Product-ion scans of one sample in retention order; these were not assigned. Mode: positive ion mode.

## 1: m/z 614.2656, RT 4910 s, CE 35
abundant (above 40% of base peak): 596.5109 595.4320
less abundant (10-40%): 581.3186 597.5424 527.3918 570.0552 582.8777 440.6744 377.3667 311.1284 511.5210 568.7910 424.9764 423.4488 475.0968 472.2133 445.3099 291.2990 493.9223 525.4625 483.9998 555.6158 485.2915 598.3173 429.2652 549.6582 564.6440 515.6036 540.8702 492.3077 492.9456 538.2553 452.9077 554.2278 499.0712 335.2988

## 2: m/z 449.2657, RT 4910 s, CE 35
abundant (above 40% of base peak): 337.3129 431.2216
low abundance (below 10%): 430.3452 413.3137 263.2390 169.0315 245.3018 403.0084 432.2472 391.2108 240.1039 405.4732 412.2860 440.2876 365.3340 351.3495 403.8526 417.2081 302.2169 303.3240

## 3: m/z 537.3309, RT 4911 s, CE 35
abundant (above 40% of base peak): 403.3276 519.4328 518.4968 479.3176
less abundant (10-40%): 365.2313 502.4743 528.4852 463.7157 477.2602 317.0621 493.4521 507.7029 501.2589 476.1981 405.3598 381.3561 505.9108 520.5002 421.2752 449.3862 355.7737 369.0132 282.1642 375.4105 184.0686 371.0847 393.4376 281.2865 402.1849 401.4673 335.4175 408.4326 467.5356 180.9060 347.2181
low abundance (below 10%): 390.2068

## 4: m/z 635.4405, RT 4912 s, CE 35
abundant (above 40% of base peak): 617.4290
less abundant (10-40%): 585.4593 409.4421
low abundance (below 10%): 603.5477 602.8077 423.4174

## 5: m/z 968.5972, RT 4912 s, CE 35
abundant (above 40% of base peak): 839.0811 950.5886 879.4854 821.4917 566.6655 893.6436 760.4702 711.1039 949.8807 644.5145 860.5822 910.8764 882.4228 518.7823
less abundant (10-40%): 687.7690 326.6806 565.5187 849.5356 697.9777 822.6431 834.7547 871.5208 694.8526 342.1579 924.6207 875.6837 775.8132 925.5673 936.1979 907.1202 625.0771 673.7357 927.8913 627.5914 926.8957 782.8604

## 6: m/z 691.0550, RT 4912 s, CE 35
abundant (above 40% of base peak): 505.2099
less abundant (10-40%): 672.4116 673.2853 506.2936
low abundance (below 10%): 503.4377 508.1766 537.1459 445.2136 603.4432 675.0225 571.6497 530.5468 676.7148 488.5122 393.4117 227.1538 644.7827 646.6982 257.1604 532.1806 659.3152 630.1933 624.4160 615.6426 653.4260 451.1962 433.4789 636.4991 413.4441 568.3148 380.3177 392.4724 521.3970 228.1769 587.2558 654.3803

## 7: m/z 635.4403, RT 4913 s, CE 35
abundant (above 40% of base peak): 617.4019
less abundant (10-40%): 585.5229
low abundance (below 10%): 409.4296 603.4614 423.4893 602.4326

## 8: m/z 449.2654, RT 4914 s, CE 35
abundant (above 40% of base peak): 337.3973 431.2347
less abundant (10-40%): 169.0823
low abundance (below 10%): 263.2582 430.4662 245.2381 277.2126 421.1988 279.9478 405.3586 413.1913 407.9292 319.3878 439.3685 440.3167

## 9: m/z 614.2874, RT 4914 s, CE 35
abundant (above 40% of base peak): 595.4217 596.5485
less abundant (10-40%): 567.3918 581.5986 605.5891 512.3978 569.6371 471.2190 409.3837
low abundance (below 10%): 558.2944 393.2990 465.7469 540.1317 418.4489 529.0095 456.2787 212.0606 538.7059 574.3364 572.6396 479.4508 351.2534 582.7748 348.2493 568.0250 472.4436 585.6446 365.3155 290.9652 300.3189 407.4517 523.2205 590.1539 597.3773 604.7034 543.3669

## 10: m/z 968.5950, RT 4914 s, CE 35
abundant (above 40% of base peak): 950.6263 821.5720 949.6059 932.6360
less abundant (10-40%): 893.8066 905.7844 375.3732 694.4787 736.1999 590.8151 954.3469 683.3253 704.6072 536.4626 906.8019 740.8138 698.4678 945.5192 693.6323 596.3538 866.1188 904.6410 619.6950 715.7540 923.8087 822.6077 615.4112 373.3723
low abundance (below 10%): 606.5229 419.3143 847.6011 921.7009 804.6258 745.9819 432.3574 790.5173

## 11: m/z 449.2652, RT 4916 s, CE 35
abundant (above 40% of base peak): 337.3137 431.3887
less abundant (10-40%): 430.6847
low abundance (below 10%): 169.0597 245.2704 277.3162 432.3309 391.2600 440.5000 413.3660 361.4009 389.0650 407.3185 421.1496 411.0807 439.6981 406.4653 279.8405 302.2459 403.3498 335.3254

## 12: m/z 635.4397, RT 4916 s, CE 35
abundant (above 40% of base peak): 617.4102
less abundant (10-40%): 585.5156
low abundance (below 10%): 409.3478 602.7787 584.9055 603.5236

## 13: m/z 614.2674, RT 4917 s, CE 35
abundant (above 40% of base peak): 595.4493 596.4492 604.6230
less abundant (10-40%): 483.3810 576.0728 583.7330 429.2234 555.1412 577.4247 367.1664 486.8075 573.1401 401.1246 570.3911 578.1802 473.3132 487.4911 474.4688 409.1895 444.4655 489.3883 467.3632 525.7245 405.1856 253.2333 460.3548 516.4431 227.1482 464.5425 369.2771 588.1001 305.2013 425.4532 515.6291 416.3618 291.7744

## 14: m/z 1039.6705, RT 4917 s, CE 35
abundant (above 40% of base peak): 520.3361 502.5218
less abundant (10-40%): 703.5425
low abundance (below 10%): 980.6343 534.4500 1020.7864 644.2412 878.2729 1037.2485 591.0609 1021.5623 541.3826

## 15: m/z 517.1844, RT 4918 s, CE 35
abundant (above 40% of base peak): 323.1736
less abundant (10-40%): 291.2053 498.4954 499.4155
low abundance (below 10%): 471.7425 161.0446 356.3729 327.3391 507.8829 239.1252 329.1353

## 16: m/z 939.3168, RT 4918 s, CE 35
abundant (above 40% of base peak): 920.6034 809.4598 921.3168
less abundant (10-40%): 903.1846 669.3913 910.2502 894.6536 769.1471 727.7070 915.6810 791.5623 555.2151 631.7206 551.9484 820.9503 895.3179 613.5620 749.1114 922.9918 878.7309 799.4799 557.1467
low abundance (below 10%): 822.9666 916.3880 778.5999 784.5068 375.1880 643.1251 877.9185 577.7888 857.8516 566.5161 665.5976 771.2621 747.5375 777.8908

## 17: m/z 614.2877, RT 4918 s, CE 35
abundant (above 40% of base peak): 595.4615 596.1129
less abundant (10-40%): 554.3644 596.7539 367.3288 557.4429 577.6927 597.6475 522.7076 561.1718 460.4789 479.3893 586.7264 425.2524 582.4968 378.6739 546.4446 351.2951 439.2440 356.2905 499.9884 483.3610 548.8528 525.3585 536.9816 569.2479 484.2230 541.4944 325.2220
low abundance (below 10%): 491.9773 568.4118 445.5404 219.2196 571.0114 251.2722 513.6262

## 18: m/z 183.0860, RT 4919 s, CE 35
abundant (above 40% of base peak): 165.0789 147.0369
less abundant (10-40%): 142.0186 128.9350
low abundance (below 10%): 123.0629 68.9494 154.9313 110.9113

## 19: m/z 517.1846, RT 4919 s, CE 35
abundant (above 40% of base peak): 323.2501 291.2306
less abundant (10-40%): 499.3434 498.4518
low abundance (below 10%): 161.1187 329.2886 481.4239 199.1333 508.1807 311.3198

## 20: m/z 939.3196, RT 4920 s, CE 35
abundant (above 40% of base peak): 921.1627 631.4518 920.4560 877.4837
less abundant (10-40%): 791.6882 874.7591 922.6496 818.4067 881.6980 614.8825 525.2416 921.8137 520.0369 505.4734 334.4046 702.6606 815.5070 722.5958 541.5587 864.9022 910.6234 721.7538 550.9659 769.1324 492.3944 537.4116 730.4954 594.3408 589.5486 747.6183 720.5412 553.5859 773.2810
low abundance (below 10%): 431.6882 901.8661 584.7452

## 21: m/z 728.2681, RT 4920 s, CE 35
abundant (above 40% of base peak): 709.6313 710.4601
less abundant (10-40%): 542.7833 711.3853 682.7319 465.3963 510.4516 323.0541 503.2712 416.4231 599.3236 579.3452 643.4990 681.4093 539.6600 629.5137 696.4362 429.1065 668.2251 320.0200 564.7461 458.5128 222.2535 500.7450 324.0214 316.2550 692.4954
low abundance (below 10%): 384.9481 397.2733 285.3229 546.6118 591.6236 335.3127 568.4423 647.2368 704.4366

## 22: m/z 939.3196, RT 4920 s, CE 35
abundant (above 40% of base peak): 921.4562 922.3597 810.3578
less abundant (10-40%): 882.6319 557.2167 539.5598 792.5919 801.3539 603.0876 793.4929 914.8391 923.2004 758.6696 475.3372 611.6476 615.0225 889.4597 692.6801 525.4729 681.2867 775.0895 517.5153 664.6000 498.1391 731.3674 623.3409
low abundance (below 10%): 819.0624 473.4482 907.7883 571.6909 774.1765 885.6484 419.2501 422.9993 453.1865 663.2704

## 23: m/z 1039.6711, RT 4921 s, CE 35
abundant (above 40% of base peak): 520.3618 502.5008
low abundance (below 10%): 1003.6334 1021.6672 1021.0598 703.4440 1007.4375 769.0736 799.3376 633.3130 922.9221 489.3244 980.9724 987.6852 876.5126 644.5232 976.9890 494.9200 966.6661 965.9078 992.5862 993.5077 979.5249 534.5518 981.9240 730.0050 1022.8719 819.3445 643.0523

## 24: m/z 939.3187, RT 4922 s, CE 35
abundant (above 40% of base peak): 920.6011 791.3752 921.5859 792.6155 631.6246
less abundant (10-40%): 809.6985 721.5284 864.6652 885.6335 680.1801 895.6753 906.1923 818.0904 747.9388 801.9345 823.6524 431.3183 463.5294 664.8754 753.2595 356.1801 904.6140 613.4957 542.0488 822.0360 800.2100 853.6540 558.2674 801.1208 892.8926 357.6898 903.7106 663.3173 678.6377
low abundance (below 10%): 602.6959 849.7021

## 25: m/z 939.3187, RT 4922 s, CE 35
abundant (above 40% of base peak): 921.7069 922.5865 800.9684
less abundant (10-40%): 512.3755 801.8303 681.0884 598.4730 883.5727 810.9067 894.5228 831.1965 631.9959 473.3499 907.6042 593.8198 623.6541 877.2352 886.3765 632.6703 822.7845 810.0880 872.3365 842.1511 793.5160 863.0505 466.4625 857.3304 806.8828 775.5154 820.8102 677.1425 733.6205 819.1311 746.5883 824.6169 292.2021

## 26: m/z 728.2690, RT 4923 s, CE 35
abundant (above 40% of base peak): 709.6147 485.3367 710.6216
less abundant (10-40%): 708.8770 445.2878 435.3029 457.5231 656.4911 674.5853 451.2396 592.8992 683.9493 711.5402 503.4955 607.3753 567.1793 684.8486 570.6200 439.2322 663.8141 631.5297 627.1789 691.7587 495.2759 498.4794 681.8394 452.8351 559.7861 379.1700 604.4708 700.9881 527.2997 421.1849 686.4543 600.7112 594.7311

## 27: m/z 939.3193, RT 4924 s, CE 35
abundant (above 40% of base peak): 921.2986 801.5375 632.4705 903.9379 663.2783 680.2444 865.5490 922.3716 811.2387 895.7550 800.8079 578.3891
less abundant (10-40%): 591.4117 547.6248 681.3625 819.1143 614.6689 810.5358 845.6165 383.9781 880.7499 792.5129 907.6342 333.0533 597.9487 662.4117 879.5643 777.7822 543.1895 541.9838 584.5288 904.7976 548.3441 813.2739 871.4245 851.4545

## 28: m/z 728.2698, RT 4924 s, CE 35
abundant (above 40% of base peak): 710.6727 709.4391 503.3654
less abundant (10-40%): 691.5843 465.3750 456.4672 607.5100 419.2725 669.4211 667.4342 671.6819 591.2391 513.3572 283.8368 682.1307 225.2750 698.9362 392.2463 541.3387 588.4597 529.7173 495.5437 644.3766 683.0585 484.4395 421.4706 625.5457 544.7841 692.5888 493.5013 641.7641 331.3129 672.3351 466.5026 325.0025 683.7501

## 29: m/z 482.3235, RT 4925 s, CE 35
abundant (above 40% of base peak): 464.4261
less abundant (10-40%): 184.0899

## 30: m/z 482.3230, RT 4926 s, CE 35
abundant (above 40% of base peak): 464.4051
less abundant (10-40%): 184.0117

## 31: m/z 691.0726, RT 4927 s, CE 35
abundant (above 40% of base peak): 505.3658
less abundant (10-40%): 672.4730 673.6225 587.6464 316.2712 630.3034 631.6559 562.3379 591.8391 506.3987
low abundance (below 10%): 411.8597 479.4857 663.5362 478.3958 448.3432 427.3077 503.2000 603.2872 668.4892 504.1396 645.3522 647.8599 493.3669 249.2155 531.4224 659.5614 359.2100 674.4673 671.5377 348.2770 655.1404 530.4586 590.7048 402.2819 522.8008 430.3823

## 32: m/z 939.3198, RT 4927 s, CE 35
abundant (above 40% of base peak): 922.5098 598.3359 896.6665 811.5230 794.0579
less abundant (10-40%): 663.5327 908.6507 909.6157 812.6293 682.1766 468.3935 827.4047 692.7496 865.4830 923.7293 664.3049 905.2506 688.7119 795.1658 669.6682 866.7208 871.8380 615.7711 874.8297 632.5261 510.4653 633.9031 591.8209 913.7245 616.6666 843.3999 475.0525
low abundance (below 10%): 891.3536 887.7689 551.3008 652.1786

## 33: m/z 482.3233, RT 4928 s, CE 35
abundant (above 40% of base peak): 464.3923
less abundant (10-40%): 184.1053

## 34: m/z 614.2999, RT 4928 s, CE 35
abundant (above 40% of base peak): 595.3755 596.6114
less abundant (10-40%): 581.4700 553.4693 590.8806 578.5222 349.3661 582.4897 459.3401 564.7795 554.7286 484.4420 453.2528 597.5464 537.9342 586.7911 551.9987 441.4040 539.5410 415.3201 483.2744 549.0170 550.3574 481.1088 499.7581 237.1984 567.6312 498.2437 494.1445 544.8970
low abundance (below 10%): 577.0804 540.3164 570.5049 370.9796 273.2287 485.4319

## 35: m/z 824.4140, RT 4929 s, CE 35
abundant (above 40% of base peak): 806.4992
less abundant (10-40%): 805.6218 788.2893 308.0959 695.3068 669.1339 515.3762
low abundance (below 10%): 632.5505 556.6048 566.4592 684.3082 370.2144 731.7421 744.4431 659.2838 670.0168 641.6094 749.6614 499.2538 274.3015 677.5871 713.5510 644.2954 645.1438 687.5734 676.9308 514.4516 291.1439 478.3782 770.5629 697.1668 611.8337 582.5756 398.4669 670.8648 480.5830

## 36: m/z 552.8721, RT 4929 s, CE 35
abundant (above 40% of base peak): 374.2684 534.1904
less abundant (10-40%): 405.3583 506.2357 535.4389 406.3204
low abundance (below 10%): 423.2490 543.9038 522.9885 507.4522 524.1430 452.0782 495.3873 403.3411 508.4453 516.5778 375.3260 494.3354 385.3399 414.9003 449.3252 237.3000 211.1893 231.0791 427.4756 499.3984 485.3096 517.3943 453.2868 536.5960 301.3196 346.4066 307.0867 469.5527 177.9057

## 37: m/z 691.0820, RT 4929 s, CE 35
abundant (above 40% of base peak): 672.3456 505.5026 673.4590 504.7001
less abundant (10-40%): 529.5809 503.5086 646.3947 617.0325 654.4238 659.7907 657.1882 360.2012 239.1541 559.5070 511.3153 531.5750 674.5082
low abundance (below 10%): 425.4386 489.0797 448.0018 415.4152 342.2133 530.1968 271.2056 647.4703 506.5377 603.7371 486.4572 314.1526 273.1477 407.4833 530.9077 521.4340 411.3036 561.4996 473.7804

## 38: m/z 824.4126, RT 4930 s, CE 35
abundant (above 40% of base peak): 806.4606
less abundant (10-40%): 788.3228 805.4768 308.0785 668.6036 644.5748 749.5405
low abundance (below 10%): 659.2211 515.3712 694.8531 641.4529 499.1555 669.6792 566.5215 713.3622 518.5435 554.4301 761.1718 480.9475 763.2211 592.5071 677.6166 680.6047 461.2767 330.7009 414.0129 577.6412 489.2584 785.9944 731.6430 770.7457 670.7614 241.7559 582.4986 521.2361 473.4641

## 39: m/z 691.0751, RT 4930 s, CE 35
abundant (above 40% of base peak): 505.5446 673.7611 673.0026 672.2276
less abundant (10-40%): 504.8556 645.3663 631.4610 646.1894 658.6274 644.4758 437.2848 563.4694 654.5267 683.2733 365.1401 433.3665 647.3825 360.0309 591.1955 457.0984 460.3631 587.3399 612.5377 667.8853 503.4921 549.5139 659.5401 226.9233 571.8777 624.5761 648.5245 517.6063 463.2216
low abundance (below 10%): 377.6799 632.6345 262.1136

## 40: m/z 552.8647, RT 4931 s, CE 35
abundant (above 40% of base peak): 374.2299 534.3184
less abundant (10-40%): 405.3950 506.3862 535.2375 404.4603
low abundance (below 10%): 423.2401 507.4183 394.1606 375.3937 516.2222 516.9309 536.0410 409.3695 406.2297 381.9026 396.3538 500.5287 473.9112 403.3206 392.2365 451.4051 355.3692 490.7473 537.0869 508.3138 379.2633 179.2258 481.0842 512.7643 256.2657 481.9560

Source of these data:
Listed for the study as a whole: Petroselinum crispum, blank sample
Mass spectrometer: LTQ-FT (Thermo Fisher Scientific)
This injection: cultivar: Paramount; treatment: cultivation shelf grown; tissue: root; organism: Petroselinum crispum
Data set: LC-MS analysis of parsley
